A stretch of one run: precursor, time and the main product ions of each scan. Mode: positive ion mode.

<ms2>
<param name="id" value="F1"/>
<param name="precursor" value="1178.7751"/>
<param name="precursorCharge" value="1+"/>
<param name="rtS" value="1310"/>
<mz>838.7950 906.7791 974.9010 1042.7600 770.7770 566.8830 702.9350 1110.6870 634.8460 498.8560 942.4540 940.6830 974.5400 966.6960</mz>
<i>1.00 0.92 0.80 0.79 0.77 0.33 0.28 0.27 0.24 0.24 0.17 0.15 0.14 0.11</i>
</ms2>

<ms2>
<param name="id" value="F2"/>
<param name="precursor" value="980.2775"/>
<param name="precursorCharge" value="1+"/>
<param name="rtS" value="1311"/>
<mz>299.0614 359.0284 355.0696 239.0945 429.0884 415.0365 225.0425 149.0447 167.0555 221.0837 281.0519 285.0077 344.9752 508.0238</mz>
<i>1.00 0.91 0.63 0.37 0.35 0.27 0.23 0.19 0.17 0.16 0.14 0.11 0.11 0.09</i>
</ms2>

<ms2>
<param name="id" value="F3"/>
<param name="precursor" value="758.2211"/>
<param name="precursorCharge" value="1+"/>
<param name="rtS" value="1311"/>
<mz>299.0616 359.0284 429.0896 415.0369 281.0510 355.0696 167.0551 239.0945 226.9516 225.0427 149.0449 659.0997 409.3253 503.1076</mz>
<i>1.00 0.36 0.29 0.25 0.21 0.20 0.19 0.19 0.16 0.13 0.12 0.11 0.11 0.10</i>
</ms2>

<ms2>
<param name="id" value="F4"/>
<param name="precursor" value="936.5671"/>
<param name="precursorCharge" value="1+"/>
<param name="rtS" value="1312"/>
<mz>919.6850 868.9261 664.5991 430.9020 769.4640 883.1260 919.3530 834.3440 815.6630 689.7080 373.3210 503.9250 896.4161 309.0820</mz>
<i>1.00 0.29 0.19 0.19 0.16 0.16 0.15 0.15 0.13 0.13 0.12 0.12 0.12 0.12</i>
</ms2>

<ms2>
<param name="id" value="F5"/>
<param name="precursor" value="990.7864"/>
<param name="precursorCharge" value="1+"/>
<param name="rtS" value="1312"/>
<mz>854.7950 718.8980 786.8160 582.8690 922.7120 650.8050 702.9080 838.7460 770.8390 430.8940 566.9470 923.6780 954.7940 906.7950</mz>
<i>1.00 0.76 0.63 0.28 0.25 0.21 0.18 0.17 0.14 0.12 0.12 0.11 0.10 0.10</i>
</ms2>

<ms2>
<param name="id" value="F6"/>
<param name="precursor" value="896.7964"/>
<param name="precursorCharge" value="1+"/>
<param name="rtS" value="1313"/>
<mz>760.8251 692.8370 624.7910 828.7811 556.8240 420.8701 488.8800 498.7520 634.8020 692.4481 729.8500 770.9020 683.1430 557.2330</mz>
<i>1.00 0.90 0.42 0.28 0.22 0.18 0.11 0.09 0.08 0.07 0.07 0.05 0.05 0.05</i>
</ms2>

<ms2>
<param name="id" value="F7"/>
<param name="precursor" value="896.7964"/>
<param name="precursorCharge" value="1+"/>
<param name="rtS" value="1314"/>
<mz>226.9513 216.9226 420.8845 352.8969 158.9639 681.6905 538.7020 430.9131 198.9473 135.9613 111.8779 112.0377</mz>
<i>1.00 0.67 0.63 0.61 0.46 0.46 0.45 0.44 0.38 0.32 0.27 0.26</i>
</ms2>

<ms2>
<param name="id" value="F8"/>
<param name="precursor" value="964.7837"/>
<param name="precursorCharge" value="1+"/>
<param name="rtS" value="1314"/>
<mz>828.7991 692.8311 760.8290 896.7311 624.6700 947.6270 556.6860 829.1650 488.7570 421.0681 761.3100 625.0060 948.0680 807.4211</mz>
<i>1.00 0.83 0.58 0.29 0.26 0.11 0.11 0.09 0.09 0.08 0.08 0.07 0.06 0.05</i>
</ms2>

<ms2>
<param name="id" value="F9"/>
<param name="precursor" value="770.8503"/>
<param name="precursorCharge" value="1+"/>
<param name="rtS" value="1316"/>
<mz>634.8660 702.8181 566.8580 498.8091 430.9040 362.9030 226.9590 566.3651 703.5950 635.4670 571.6851 565.7480 431.8590 752.7910</mz>
<i>1.00 0.76 0.70 0.61 0.53 0.17 0.03 0.03 0.03 0.03 0.03 0.03 0.03 0.03</i>
</ms2>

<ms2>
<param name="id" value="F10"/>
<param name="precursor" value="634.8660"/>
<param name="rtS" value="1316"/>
<mz>227.0160 159.0010 90.8850 226.2050</mz>
<i>1.00 0.28 0.22 0.04</i>
</ms2>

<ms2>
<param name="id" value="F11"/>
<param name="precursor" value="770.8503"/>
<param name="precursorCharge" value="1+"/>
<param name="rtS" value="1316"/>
<mz>226.9514 362.9266 294.9391 430.9142 158.9639 230.9776 598.5920 189.8776 213.2085 182.9135 315.0073 135.9260 120.9511 91.8703</mz>
<i>1.00 0.31 0.17 0.12 0.10 0.03 0.03 0.03 0.03 0.03 0.03 0.02 0.02 0.02</i>
</ms2>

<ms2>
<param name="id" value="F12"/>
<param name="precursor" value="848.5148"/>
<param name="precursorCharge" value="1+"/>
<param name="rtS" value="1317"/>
<mz>831.5430 727.4780 373.1990 813.6990 832.7361 644.7520 802.2261 830.6061 699.4240 832.1201 643.8560 818.7200 787.3080 355.1660</mz>
<i>1.00 0.20 0.12 0.08 0.08 0.07 0.06 0.06 0.05 0.05 0.05 0.04 0.04 0.04</i>
</ms2>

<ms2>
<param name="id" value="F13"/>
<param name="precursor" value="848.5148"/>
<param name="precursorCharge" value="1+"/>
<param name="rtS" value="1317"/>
<mz>225.1279 133.0856 105.0696 519.5579 421.2289 413.3900 89.0594 401.2784 240.9006 289.2991 634.5557 178.9576 156.9545 172.0604</mz>
<i>1.00 0.85 0.75 0.56 0.56 0.54 0.51 0.51 0.50 0.49 0.49 0.41 0.41 0.40</i>
</ms2>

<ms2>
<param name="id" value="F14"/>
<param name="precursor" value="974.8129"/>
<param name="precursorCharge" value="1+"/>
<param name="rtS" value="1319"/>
<mz>702.8331 838.7781 770.8680 634.8281 906.7480 498.8720 566.8810 430.8320 907.0750 362.7650 431.1480 872.7220 703.7200 703.3920</mz>
<i>1.00 0.89 0.82 0.34 0.26 0.16 0.15 0.13 0.09 0.08 0.08 0.07 0.06 0.05</i>
</ms2>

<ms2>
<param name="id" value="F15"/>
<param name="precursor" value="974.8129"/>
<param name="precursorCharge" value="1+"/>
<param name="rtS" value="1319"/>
<mz>362.9259 226.9511 430.9130 562.0717 435.1610 168.9226 258.3086 256.9231 168.9574 158.9637 110.9582 129.1283 116.0368 107.0018</mz>
<i>1.00 0.99 0.79 0.18 0.16 0.16 0.15 0.15 0.14 0.14 0.12 0.12 0.11 0.10</i>
</ms2>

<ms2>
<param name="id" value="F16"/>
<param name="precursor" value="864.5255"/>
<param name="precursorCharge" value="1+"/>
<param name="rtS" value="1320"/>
<mz>847.4910 743.4540 639.3751 847.9230 611.2400 477.3700 829.3080 329.3321 375.1610 829.6500 251.2780 252.8710 830.7921 373.0980</mz>
<i>1.00 0.69 0.39 0.16 0.14 0.10 0.09 0.09 0.08 0.08 0.07 0.07 0.07 0.06</i>
</ms2>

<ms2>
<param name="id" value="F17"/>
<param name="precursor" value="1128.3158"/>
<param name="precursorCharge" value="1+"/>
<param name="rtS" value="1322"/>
<mz>355.0700 359.0287 299.0619 239.0949 356.0700 225.0430 429.0890 300.0624 360.0294 167.0554 415.0363 221.0846 430.0914 285.0100</mz>
<i>1.00 0.61 0.56 0.54 0.42 0.32 0.27 0.24 0.24 0.22 0.18 0.16 0.14 0.14</i>
</ms2>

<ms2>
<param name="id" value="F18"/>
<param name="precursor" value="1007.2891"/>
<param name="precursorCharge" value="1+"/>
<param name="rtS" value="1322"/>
<mz>804.7051 803.7391 974.8560 838.7700 702.9250 871.7300 906.8620 962.7670 919.2790 948.3760 950.4010 719.7120 430.9411 939.7160</mz>
<i>1.00 0.98 0.92 0.91 0.71 0.57 0.46 0.45 0.42 0.41 0.39 0.39 0.38 0.38</i>
</ms2>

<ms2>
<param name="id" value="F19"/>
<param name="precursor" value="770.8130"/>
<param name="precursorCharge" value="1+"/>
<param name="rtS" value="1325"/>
<mz>226.9660 158.9500 90.9611 225.1591</mz>
<i>1.00 0.23 0.03 0.02</i>
</ms2>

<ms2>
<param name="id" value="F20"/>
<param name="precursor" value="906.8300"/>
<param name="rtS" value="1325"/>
<mz>226.8770 362.9950 159.1560 294.9470 227.2150 226.1210 361.6710 430.8400</mz>
<i>1.00 0.18 0.15 0.09 0.08 0.04 0.03 0.02</i>
</ms2>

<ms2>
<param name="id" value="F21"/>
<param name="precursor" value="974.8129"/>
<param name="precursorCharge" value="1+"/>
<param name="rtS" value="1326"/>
<mz>702.8600 838.8950 770.8500 566.8970 634.8660 906.8600 430.8680 702.5311 498.8911 362.8720 872.8511 703.2750 771.7411 703.7581</mz>
<i>1.00 1.00 0.90 0.40 0.33 0.33 0.19 0.10 0.10 0.09 0.06 0.06 0.05 0.04</i>
</ms2>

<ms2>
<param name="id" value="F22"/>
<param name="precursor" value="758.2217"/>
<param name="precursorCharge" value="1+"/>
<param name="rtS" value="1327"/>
<mz>281.0591 503.0781 429.1161 414.9680 341.0200 498.7300 362.8890 248.9800 354.9100 299.1120 264.9831 430.8470 734.9310 736.3650</mz>
<i>1.00 0.65 0.36 0.26 0.25 0.15 0.14 0.13 0.10 0.09 0.09 0.08 0.07 0.07</i>
</ms2>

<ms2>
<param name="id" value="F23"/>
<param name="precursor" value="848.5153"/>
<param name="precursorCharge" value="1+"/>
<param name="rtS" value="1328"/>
<mz>831.4741 712.7341 644.8470 508.7040 832.3101 440.6590 576.6660 727.5681 373.1931 760.7920 833.4861 577.1171 713.1930 509.0790</mz>
<i>1.00 0.67 0.50 0.39 0.38 0.32 0.29 0.28 0.27 0.27 0.27 0.27 0.26 0.25</i>
</ms2>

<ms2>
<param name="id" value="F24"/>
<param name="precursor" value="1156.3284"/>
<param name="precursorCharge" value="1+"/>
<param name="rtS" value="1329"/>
<mz>1033.8882 769.9763 384.3283 905.7018 1017.8513 418.7629 437.4269 1065.1307 560.4523 966.7546 151.1997 206.1129 210.8775 116.1093</mz>
<i>1.00 0.86 0.79 0.77 0.75 0.72 0.69 0.67 0.64 0.63 0.59 0.56 0.52 0.41</i>
</ms2>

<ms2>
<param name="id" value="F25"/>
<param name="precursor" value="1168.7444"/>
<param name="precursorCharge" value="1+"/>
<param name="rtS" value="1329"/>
<mz>1100.7720 998.6940 956.7200 1032.7311 1146.1300 1126.7560 896.5790 990.7200 828.6110 1024.7610 1100.3141 914.8091 964.6570 1122.4250</mz>
<i>1.00 1.00 0.80 0.73 0.66 0.64 0.63 0.53 0.52 0.52 0.52 0.48 0.48 0.42</i>
</ms2>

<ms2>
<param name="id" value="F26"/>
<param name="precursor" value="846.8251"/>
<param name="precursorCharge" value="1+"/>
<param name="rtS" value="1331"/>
<mz>832.4850 781.6640 834.5171 791.8660 828.6350 785.6950 792.7590 782.5710 491.2821 827.7780 682.4691 806.7180 463.0000 750.6600</mz>
<i>1.00 0.55 0.31 0.27 0.20 0.19 0.17 0.17 0.15 0.15 0.14 0.14 0.14 0.14</i>
</ms2>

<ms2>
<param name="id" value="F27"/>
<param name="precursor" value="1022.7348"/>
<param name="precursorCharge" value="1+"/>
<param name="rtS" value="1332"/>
<mz>954.6860 750.7590 886.8331 802.7780 734.7600 614.7600 818.7830 973.6380 718.9050 852.8810 985.6280 582.6301 961.4340 870.6481</mz>
<i>1.00 0.73 0.71 0.65 0.64 0.51 0.48 0.39 0.36 0.30 0.29 0.29 0.29 0.28</i>
</ms2>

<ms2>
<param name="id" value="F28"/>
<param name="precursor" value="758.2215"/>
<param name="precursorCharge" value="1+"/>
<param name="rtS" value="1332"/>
<mz>281.0710 503.0960 429.1300 690.6221 340.9960 415.0240 622.6050 221.0850 248.8441 690.0181 264.9611 326.8960 734.6570 355.0080</mz>
<i>1.00 0.69 0.49 0.43 0.26 0.22 0.10 0.09 0.08 0.08 0.07 0.07 0.06 0.06</i>
</ms2>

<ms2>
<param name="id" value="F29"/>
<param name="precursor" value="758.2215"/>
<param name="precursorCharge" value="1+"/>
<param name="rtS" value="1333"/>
<mz>299.0617 359.0282 415.0367 355.0698 239.0944 429.0881 581.6265 381.1189 554.7264 187.7933 168.1341 160.0723 158.0871 106.8486</mz>
<i>1.00 0.47 0.24 0.19 0.16 0.16 0.15 0.13 0.13 0.13 0.10 0.09 0.09 0.08</i>
</ms2>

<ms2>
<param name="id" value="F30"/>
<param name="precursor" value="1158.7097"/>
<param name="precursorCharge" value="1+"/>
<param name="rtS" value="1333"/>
<mz>461.7238 499.2852 1106.4404 777.7493 1029.6844 463.6937 311.2683 542.4084 284.0922 253.1666 124.9968 115.0635</mz>
<i>1.00 0.82 0.81 0.79 0.77 0.75 0.74 0.73 0.67 0.64 0.54 0.49</i>
</ms2>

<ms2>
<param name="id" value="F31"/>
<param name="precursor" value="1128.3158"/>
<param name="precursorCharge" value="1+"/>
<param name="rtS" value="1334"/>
<mz>429.0420 340.8690 924.7881 327.0000 958.7160 856.8000 1059.7671 957.6290 502.9110 900.0701 354.9050 1101.8070 1113.8530 923.7280</mz>
<i>1.00 0.85 0.64 0.58 0.56 0.52 0.38 0.35 0.34 0.33 0.33 0.32 0.31 0.26</i>
</ms2>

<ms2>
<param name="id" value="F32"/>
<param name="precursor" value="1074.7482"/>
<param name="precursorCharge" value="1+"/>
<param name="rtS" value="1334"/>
<mz>870.7291 802.7160 938.8560 786.9031 854.8470 734.8640 957.4561 650.8630 718.7191 719.1860 514.8870 904.7520 972.7360 1047.6290</mz>
<i>1.00 0.96 0.73 0.61 0.59 0.50 0.45 0.41 0.37 0.34 0.31 0.25 0.25 0.24</i>
</ms2>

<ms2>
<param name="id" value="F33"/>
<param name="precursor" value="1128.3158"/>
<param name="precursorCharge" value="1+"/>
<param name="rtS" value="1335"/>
<mz>355.0701 359.0288 239.0952 299.0614 429.0883 225.0427 769.3708 677.6229 759.7839 676.1194 645.5641 231.2041 240.1080 282.0597</mz>
<i>1.00 0.63 0.54 0.45 0.41 0.37 0.29 0.29 0.28 0.28 0.27 0.25 0.24 0.23</i>
</ms2>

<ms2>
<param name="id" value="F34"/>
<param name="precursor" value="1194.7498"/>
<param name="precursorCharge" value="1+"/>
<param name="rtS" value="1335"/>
<mz>922.7800 1058.7061 786.9090 990.7500 854.6730 1126.8361 650.8160 1163.1080 838.8270 718.7310 906.9080 990.3250 1164.0911 1171.7480</mz>
<i>1.00 0.89 0.61 0.48 0.45 0.35 0.32 0.27 0.26 0.24 0.21 0.19 0.19 0.18</i>
</ms2>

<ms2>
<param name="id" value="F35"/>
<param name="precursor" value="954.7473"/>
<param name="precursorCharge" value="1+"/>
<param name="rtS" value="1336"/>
<mz>369.9876 405.1470 483.2511 524.6586 258.8980 378.2905 311.7522 643.1114 370.3974 224.8516 136.0509 160.1898 113.1555 157.0475</mz>
<i>1.00 0.93 0.90 0.90 0.85 0.84 0.81 0.81 0.81 0.68 0.62 0.61 0.56 0.56</i>
</ms2>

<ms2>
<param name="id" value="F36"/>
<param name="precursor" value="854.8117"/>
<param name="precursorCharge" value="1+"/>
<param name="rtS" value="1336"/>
<mz>718.8330 582.7870 786.7250 650.8571 446.8410 514.8290 808.8381 634.9580 566.7380 702.8250 430.8380 498.7950 770.1190 634.6520</mz>
<i>1.00 0.65 0.44 0.37 0.24 0.12 0.11 0.10 0.09 0.07 0.06 0.05 0.04 0.04</i>
</ms2>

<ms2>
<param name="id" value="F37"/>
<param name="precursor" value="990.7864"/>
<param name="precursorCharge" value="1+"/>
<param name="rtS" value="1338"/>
<mz>718.8160 854.8260 922.8060 786.8970 650.6970 770.8160 582.7921 888.7490 446.7080 933.6880 967.7460 786.5701 907.6440 922.2281</mz>
<i>1.00 0.98 0.52 0.43 0.36 0.32 0.23 0.22 0.18 0.18 0.18 0.17 0.17 0.16</i>
</ms2>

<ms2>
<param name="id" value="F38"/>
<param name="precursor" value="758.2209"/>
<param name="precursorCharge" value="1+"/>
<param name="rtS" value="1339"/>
<mz>281.0190 503.0710 429.0610 341.0150 355.0311 415.0460 622.6770 265.0910 325.0001 266.7921 712.5300 690.6480 711.6060 415.7220</mz>
<i>1.00 0.61 0.46 0.21 0.19 0.14 0.09 0.09 0.07 0.06 0.06 0.05 0.04 0.04</i>
</ms2>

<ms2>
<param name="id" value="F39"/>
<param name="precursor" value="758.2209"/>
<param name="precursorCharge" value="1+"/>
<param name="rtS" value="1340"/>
<mz>299.0618 415.0364 359.0291 239.0941 221.0841 429.0904 355.0703 228.1656 281.0504 303.9947 604.6055 384.1688 287.7522 294.3512</mz>
<i>1.00 0.46 0.45 0.36 0.29 0.24 0.23 0.20 0.20 0.19 0.19 0.19 0.18 0.18</i>
</ms2>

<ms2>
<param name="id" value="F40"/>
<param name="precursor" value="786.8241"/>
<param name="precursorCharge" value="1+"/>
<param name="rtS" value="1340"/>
<mz>650.7870 514.8600 718.8651 582.9401 446.8190 601.4771 378.9041 719.3441 583.4150 566.7740 740.8390 731.2950 341.0291 583.8100</mz>
<i>1.00 0.62 0.62 0.50 0.30 0.17 0.16 0.14 0.11 0.10 0.10 0.09 0.09 0.09</i>
</ms2>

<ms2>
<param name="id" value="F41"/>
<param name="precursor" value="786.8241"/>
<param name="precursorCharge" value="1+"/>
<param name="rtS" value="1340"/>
<mz>242.9248 226.9510 616.6401 643.6393 470.3826 563.3798 310.9117 414.8019 447.4274 684.6209 557.7460 630.3054 774.6247 191.0690</mz>
<i>1.00 0.35 0.31 0.31 0.30 0.29 0.28 0.26 0.26 0.25 0.25 0.25 0.24 0.23</i>
</ms2>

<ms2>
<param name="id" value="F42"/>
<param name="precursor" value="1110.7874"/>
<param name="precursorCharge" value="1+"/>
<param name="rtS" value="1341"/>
<mz>838.8670 770.8420 974.8180 702.8691 906.8140 634.7800 1087.7211 1042.7170 1051.8201 1008.4301 1032.1550 1088.1700 1064.1460 1065.0820</mz>
<i>1.00 0.38 0.38 0.32 0.30 0.25 0.22 0.18 0.16 0.14 0.14 0.14 0.14 0.13</i>
</ms2>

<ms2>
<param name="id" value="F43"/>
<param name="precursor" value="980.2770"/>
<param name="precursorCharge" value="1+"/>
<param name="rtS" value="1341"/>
<mz>429.0490 503.1440 912.8310 340.9441 281.0881 844.7651 956.6710 355.0080 933.7800 957.1400 415.0421 708.8710 934.7170 957.8400</mz>
<i>1.00 0.61 0.61 0.58 0.49 0.38 0.33 0.27 0.26 0.26 0.24 0.22 0.20 0.18</i>
</ms2>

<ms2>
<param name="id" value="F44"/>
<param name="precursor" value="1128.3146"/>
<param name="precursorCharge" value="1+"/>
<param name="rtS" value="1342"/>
<mz>1106.4570 428.9940 355.1070 356.1410 341.1500 430.0790 1082.6851 993.7340 1088.3441 857.7020 1105.7271 977.5400 856.3390 1097.6060</mz>
<i>1.00 0.99 0.98 0.64 0.59 0.49 0.42 0.36 0.31 0.29 0.28 0.28 0.27 0.27</i>
</ms2>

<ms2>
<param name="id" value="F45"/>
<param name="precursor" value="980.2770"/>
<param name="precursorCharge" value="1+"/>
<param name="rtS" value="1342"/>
<mz>359.0283 299.0620 355.0692 167.0554 415.0362 239.0948 389.9923 910.1799 559.8477 213.9465 429.0887 500.9991 665.1771 363.8320</mz>
<i>1.00 0.78 0.68 0.43 0.42 0.36 0.36 0.35 0.31 0.31 0.30 0.29 0.28 0.28</i>
</ms2>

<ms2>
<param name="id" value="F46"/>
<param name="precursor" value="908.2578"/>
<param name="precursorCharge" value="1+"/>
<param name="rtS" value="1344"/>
<mz>430.1060 431.1140 429.1690 862.7371 341.8461 356.0041 839.9580 873.5270 340.9030 357.0141 885.4681 635.9900 704.6981 325.6691</mz>
<i>1.00 0.94 0.48 0.43 0.42 0.36 0.30 0.28 0.28 0.22 0.21 0.21 0.19 0.18</i>
</ms2>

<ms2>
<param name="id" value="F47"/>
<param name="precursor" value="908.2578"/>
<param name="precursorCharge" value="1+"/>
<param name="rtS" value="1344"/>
<mz>238.0977 430.0873 355.0694 299.0627 459.1617 478.3018 450.1157 796.9840 249.7544 239.0939 261.2235 311.6992 120.1279</mz>
<i>1.00 0.98 0.96 0.93 0.89 0.87 0.86 0.85 0.74 0.72 0.72 0.71 0.60</i>
</ms2>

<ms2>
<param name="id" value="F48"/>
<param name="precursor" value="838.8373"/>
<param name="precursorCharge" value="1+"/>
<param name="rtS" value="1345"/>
<mz>566.9080 702.7460 770.8000 634.8921 703.0571 430.8420 498.9080 808.1370 703.4010 792.7601 702.1011 816.0320 782.0670 568.1481</mz>
<i>1.00 0.93 0.79 0.70 0.43 0.32 0.28 0.24 0.17 0.17 0.17 0.14 0.13 0.12</i>
</ms2>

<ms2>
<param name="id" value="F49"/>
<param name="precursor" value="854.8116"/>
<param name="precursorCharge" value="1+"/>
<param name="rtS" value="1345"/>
<mz>786.7540 718.7711 582.7790 634.9111 446.8840 650.8900 514.9521 378.7631 808.8660 773.4880 809.3491 816.9620 831.1120 431.0030</mz>
<i>1.00 0.86 0.84 0.46 0.40 0.40 0.29 0.27 0.25 0.22 0.20 0.19 0.16 0.15</i>
</ms2>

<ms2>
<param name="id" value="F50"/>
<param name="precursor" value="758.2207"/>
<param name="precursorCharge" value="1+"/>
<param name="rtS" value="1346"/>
<mz>281.0300 503.0860 429.0640 341.0780 415.0800 354.9670 248.9871 712.6990 690.8030 298.8351 265.0450 735.1371 675.8650 689.8630</mz>
<i>1.00 0.59 0.37 0.18 0.15 0.12 0.11 0.09 0.08 0.07 0.06 0.06 0.05 0.04</i>
</ms2>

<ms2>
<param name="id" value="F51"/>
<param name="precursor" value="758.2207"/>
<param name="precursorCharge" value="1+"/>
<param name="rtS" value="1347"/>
<mz>299.0617 359.0289 429.0896 415.0376 239.0945 686.8695 304.2950 608.5208 449.2224 484.3777 185.9471 468.8078 149.0448 144.0627</mz>
<i>1.00 0.51 0.34 0.25 0.23 0.21 0.21 0.21 0.18 0.18 0.17 0.17 0.17 0.17</i>
</ms2>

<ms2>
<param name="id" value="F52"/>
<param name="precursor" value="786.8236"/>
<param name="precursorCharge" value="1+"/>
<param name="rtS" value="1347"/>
<mz>650.8610 514.7920 582.7970 718.6680 446.8800 719.0081 764.0301 378.7710 403.7471 428.9141 601.4210 703.0150 634.6870 498.8430</mz>
<i>1.00 0.61 0.53 0.50 0.28 0.16 0.15 0.15 0.12 0.12 0.11 0.11 0.10 0.10</i>
</ms2>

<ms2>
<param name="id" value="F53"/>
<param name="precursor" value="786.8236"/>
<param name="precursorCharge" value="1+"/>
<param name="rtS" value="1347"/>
<mz>242.9255 764.3019 468.3875 180.1060 151.0554 114.9171 95.8952</mz>
<i>1.00 0.63 0.58 0.48 0.41 0.38 0.26</i>
</ms2>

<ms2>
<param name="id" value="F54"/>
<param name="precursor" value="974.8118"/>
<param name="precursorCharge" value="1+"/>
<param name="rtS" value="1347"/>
<mz>646.8782 226.9501 428.4704 585.7234 430.9140 468.7376 245.2143 355.7536 136.0733 143.8941</mz>
<i>1.00 0.92 0.89 0.86 0.83 0.81 0.79 0.78 0.60 0.56</i>
</ms2>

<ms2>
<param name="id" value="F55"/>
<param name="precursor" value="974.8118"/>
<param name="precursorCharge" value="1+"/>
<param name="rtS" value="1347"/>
<mz>770.7370 702.8630 838.7980 906.8950 634.8230 952.1071 929.0010 839.1350 566.8621 430.9480 875.8000 843.6141 498.7381 917.4960</mz>
<i>1.00 0.96 0.79 0.37 0.34 0.29 0.28 0.27 0.26 0.19 0.17 0.15 0.15 0.14</i>
</ms2>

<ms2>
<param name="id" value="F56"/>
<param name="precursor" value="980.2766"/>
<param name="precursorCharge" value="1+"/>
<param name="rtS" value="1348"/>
<mz>429.0040 340.9610 934.6890 324.9560 280.9940 354.9770 708.8961 503.1861 912.8760 326.8950 415.0060 845.0101 957.2020 933.8450</mz>
<i>1.00 0.54 0.45 0.43 0.42 0.41 0.39 0.39 0.29 0.27 0.22 0.20 0.19 0.18</i>
</ms2>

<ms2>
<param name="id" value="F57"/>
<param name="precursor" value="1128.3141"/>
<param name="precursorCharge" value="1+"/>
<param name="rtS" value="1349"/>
<mz>1083.3270 429.1000 430.0420 354.9650 340.9750 1056.7910 1106.0400 355.2931 342.0190 356.0930 1082.5441 1054.6281 1060.7380 1011.1041</mz>
<i>1.00 0.90 0.83 0.53 0.49 0.34 0.32 0.32 0.31 0.31 0.30 0.28 0.27 0.26</i>
</ms2>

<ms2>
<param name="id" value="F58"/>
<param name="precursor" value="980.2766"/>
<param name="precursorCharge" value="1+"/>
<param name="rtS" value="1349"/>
<mz>299.0610 359.0279 355.0703 239.0949 225.0430 556.0710 706.5388 872.7371 914.2457 150.0890 113.9762 135.0954</mz>
<i>1.00 0.93 0.83 0.67 0.42 0.38 0.36 0.35 0.33 0.25 0.23 0.23</i>
</ms2>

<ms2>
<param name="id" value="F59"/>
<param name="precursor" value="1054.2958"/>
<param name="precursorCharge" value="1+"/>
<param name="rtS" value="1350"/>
<mz>355.0551 429.0280 1008.7390 503.2590 1031.6431 850.6440 341.0310 986.4360 1030.9561 986.0510 713.7420 953.5560 952.5250 1020.0391</mz>
<i>1.00 0.68 0.62 0.37 0.29 0.29 0.26 0.26 0.25 0.22 0.21 0.20 0.19 0.19</i>
</ms2>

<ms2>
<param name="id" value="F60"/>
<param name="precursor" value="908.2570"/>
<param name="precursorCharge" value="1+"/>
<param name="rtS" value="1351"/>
<mz>429.0390 430.9800 341.9350 355.0910 430.0390 340.9810 356.0620 327.0110 343.0450 862.7320 839.8080 891.3270 324.9300 885.7930</mz>
<i>1.00 0.63 0.61 0.36 0.35 0.32 0.30 0.30 0.30 0.29 0.29 0.26 0.21 0.21</i>
</ms2>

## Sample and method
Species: Komagataella phaffii
Instrument: Orbitrap ID-X
Run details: material: yeast cells; method: reverse phase, positive mode, MSn (MS3) on Orbitrap ID-X
Study: Komagataella phaffii lipids RP IDX
